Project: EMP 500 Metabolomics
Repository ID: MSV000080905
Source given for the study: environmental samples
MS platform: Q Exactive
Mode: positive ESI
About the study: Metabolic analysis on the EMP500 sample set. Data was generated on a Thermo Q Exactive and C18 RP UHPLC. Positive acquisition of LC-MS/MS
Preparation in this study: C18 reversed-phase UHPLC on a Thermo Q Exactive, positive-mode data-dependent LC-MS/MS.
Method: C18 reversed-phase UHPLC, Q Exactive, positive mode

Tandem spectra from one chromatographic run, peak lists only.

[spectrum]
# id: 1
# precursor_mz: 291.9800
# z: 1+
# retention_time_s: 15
# m/z,I(rel)
80.9481,26
96.9218,19
98.9190,14
112.8957,53
114.8931,100
116.8910,20
186.9171,61
188.9150,12
196.8779,16
231.9384,9

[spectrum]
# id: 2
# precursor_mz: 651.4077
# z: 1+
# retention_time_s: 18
# m/z,I(rel)
96.9220,6
112.8958,100
114.8932,11
170.8549,6
205.0685,19
221.0432,7
286.7709,14
432.8625,6

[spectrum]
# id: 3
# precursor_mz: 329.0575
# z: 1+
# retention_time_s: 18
# m/z,I(rel)
97.0285,100
194.9998,8
237.0104,19
329.0575,43

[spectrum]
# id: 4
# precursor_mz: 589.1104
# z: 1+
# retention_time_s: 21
# m/z,I(rel)
157.0348,14
205.0557,17
223.0666,90
291.0922,100
292.0942,12
317.0717,17
335.0823,14
361.0620,21
379.0726,44
397.0831,62

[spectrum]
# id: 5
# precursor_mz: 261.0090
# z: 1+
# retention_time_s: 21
# m/z,I(rel)
117.0398,44
119.0191,30
135.0503,22
145.0347,100
163.0453,22
171.0139,29
189.0246,62
199.0089,31
217.0196,25
261.0098,32

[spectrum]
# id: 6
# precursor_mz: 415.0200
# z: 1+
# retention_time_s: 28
# m/z,I(rel)
149.0125,11
178.0171,18
196.0275,11
199.0280,27
217.0386,25
267.0647,26
273.0644,8
285.0751,7
299.0437,23
317.0544,100

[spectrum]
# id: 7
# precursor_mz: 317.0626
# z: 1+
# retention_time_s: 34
# m/z,I(rel)
131.0017,18
149.0123,57
167.0228,12
199.0279,85
217.0387,100
225.0071,13
243.0183,16
255.0554,14
273.0644,21
299.0433,58

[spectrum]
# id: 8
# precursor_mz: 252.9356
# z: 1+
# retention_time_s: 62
# m/z,I(rel)
56.9655,4
57.0708,4
77.0143,4
83.0496,5
89.0600,4
103.0392,7
126.0313,100
211.9869,10
229.9988,16
252.9351,47

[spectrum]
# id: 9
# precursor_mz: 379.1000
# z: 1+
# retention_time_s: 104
# m/z,I(rel)
70.0655,7
77.9394,5
130.0501,11
131.8877,6
139.0844,13
207.8445,7
273.0039,11
291.8958,9
379.0968,100

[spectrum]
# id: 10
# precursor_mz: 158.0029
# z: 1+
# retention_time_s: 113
# m/z,I(rel)
55.9349,23
74.9312,7
78.9972,7
97.0076,37
106.9920,46
125.0026,100
128.9508,25
135.9454,14
146.9614,19
153.9561,8

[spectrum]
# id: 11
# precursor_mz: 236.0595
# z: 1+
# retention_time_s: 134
# m/z,I(rel)
56.9652,7
159.0656,15
161.0486,6
169.0537,26
173.0964,6
187.0643,100
205.0748,21
213.0436,40
231.0540,82
232.0577,5

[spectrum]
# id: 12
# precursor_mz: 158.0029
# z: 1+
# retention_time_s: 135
# m/z,I(rel)
55.9349,12
74.9311,5
78.9973,6
97.0077,40
97.0285,15
106.9920,39
125.0026,100
128.9507,12
135.9455,6
146.9613,9

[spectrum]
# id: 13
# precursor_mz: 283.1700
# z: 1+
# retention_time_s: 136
# m/z,I(rel)
73.0288,4
87.0445,4
89.0598,100
133.0860,39
177.1127,10
197.0124,15
215.0233,7
239.1509,4

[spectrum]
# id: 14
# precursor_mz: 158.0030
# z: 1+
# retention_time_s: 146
# m/z,I(rel)
55.9349,12
74.9312,7
78.9972,7
97.0076,39
106.9920,39
125.0026,100
128.9509,13
135.9455,6
146.9615,10
153.9561,5

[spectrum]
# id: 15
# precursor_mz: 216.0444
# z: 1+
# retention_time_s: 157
# m/z,I(rel)
92.0496,13
93.0573,25
108.0444,19
151.9390,11
156.0115,30
161.0473,100
170.0526,74
193.0281,78
202.0336,59
212.0347,14

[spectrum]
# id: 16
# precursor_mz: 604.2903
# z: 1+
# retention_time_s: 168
# m/z,I(rel)
137.0961,27
153.0735,11
162.0222,11
179.0486,20
233.0588,12
261.1853,22
279.1952,100
311.1679,15
354.2097,20
457.2374,36

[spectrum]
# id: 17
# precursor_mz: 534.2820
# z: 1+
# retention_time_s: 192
# m/z,I(rel)
67.0545,72
71.0857,68
91.0543,98
93.0700,92
105.0699,87
117.0698,100
131.0857,99
171.1169,72
293.1748,87
393.2649,78

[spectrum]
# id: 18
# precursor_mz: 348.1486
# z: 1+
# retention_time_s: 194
# m/z,I(rel)
279.1257,4
289.1105,10
297.1371,12
307.1212,100
308.1248,9
325.1322,53
326.1362,4

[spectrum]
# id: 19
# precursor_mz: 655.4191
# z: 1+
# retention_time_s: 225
# m/z,I(rel)
319.1879,100
320.1913,15
337.1851,4
341.1704,27
341.2087,4
357.1422,6
358.1436,6
359.1456,4
359.2195,18

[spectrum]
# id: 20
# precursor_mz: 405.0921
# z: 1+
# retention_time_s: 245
# m/z,I(rel)
121.0648,15
135.0805,65
136.0885,25
137.0963,16
149.0962,100
163.1118,21
221.1539,22
263.1639,27
277.1794,21
278.1872,65

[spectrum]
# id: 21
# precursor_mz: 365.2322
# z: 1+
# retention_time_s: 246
# m/z,I(rel)
71.0858,100
93.0700,36
99.0805,76
101.0597,52
105.0699,37
107.0489,35
129.0549,41
151.1120,37
217.1225,35
365.2292,52

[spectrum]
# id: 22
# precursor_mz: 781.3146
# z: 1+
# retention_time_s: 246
# m/z,I(rel)
161.0574,83
189.0888,5
247.1304,5
289.1406,22
290.1850,7
317.1722,19
318.1797,21
359.2195,36
445.0848,100
446.0883,9

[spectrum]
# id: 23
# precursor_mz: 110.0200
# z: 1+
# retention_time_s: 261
# m/z,I(rel)
77.9989,8
86.0064,3
87.0041,100
88.0042,6
96.0093,13
97.0095,4

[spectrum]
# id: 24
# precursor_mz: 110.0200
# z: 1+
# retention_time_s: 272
# m/z,I(rel)
77.9989,8
86.0065,3
87.0041,100
88.0042,7
96.0093,10
97.0095,3

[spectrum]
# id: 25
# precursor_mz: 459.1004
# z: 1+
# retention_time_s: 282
# m/z,I(rel)
96.0182,5
161.0574,100
189.0888,9
261.1461,8
303.1560,30
304.2004,9
317.1718,8
331.1879,18
332.1953,18
459.1003,28

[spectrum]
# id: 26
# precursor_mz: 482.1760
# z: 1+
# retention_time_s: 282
# m/z,I(rel)
135.0804,45
149.0960,28
249.1487,29
259.1686,16
260.1765,19
278.1874,24
281.1744,17
291.1949,100
292.2023,52
387.0813,16

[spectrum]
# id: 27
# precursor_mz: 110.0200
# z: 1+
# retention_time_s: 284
# m/z,I(rel)
77.9989,8
86.0065,4
87.0041,100
88.0042,9
96.0093,11
97.0096,5

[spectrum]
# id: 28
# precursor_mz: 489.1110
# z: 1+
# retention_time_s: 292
# m/z,I(rel)
73.0651,3
81.0701,4
151.0757,4
275.1659,5
289.1408,22
307.1908,4
361.1989,100
362.2020,12

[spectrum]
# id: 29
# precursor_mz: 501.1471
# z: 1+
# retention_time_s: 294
# m/z,I(rel)
259.1304,25
273.1458,4
355.2240,5
373.2352,100
374.2382,13
501.1468,7

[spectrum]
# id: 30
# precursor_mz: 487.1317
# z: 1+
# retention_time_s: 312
# m/z,I(rel)
110.0339,15
165.0892,14
178.0978,11
191.1049,27
206.1282,61
217.1208,29
329.2086,78
345.2038,100
359.2206,34
360.2263,50
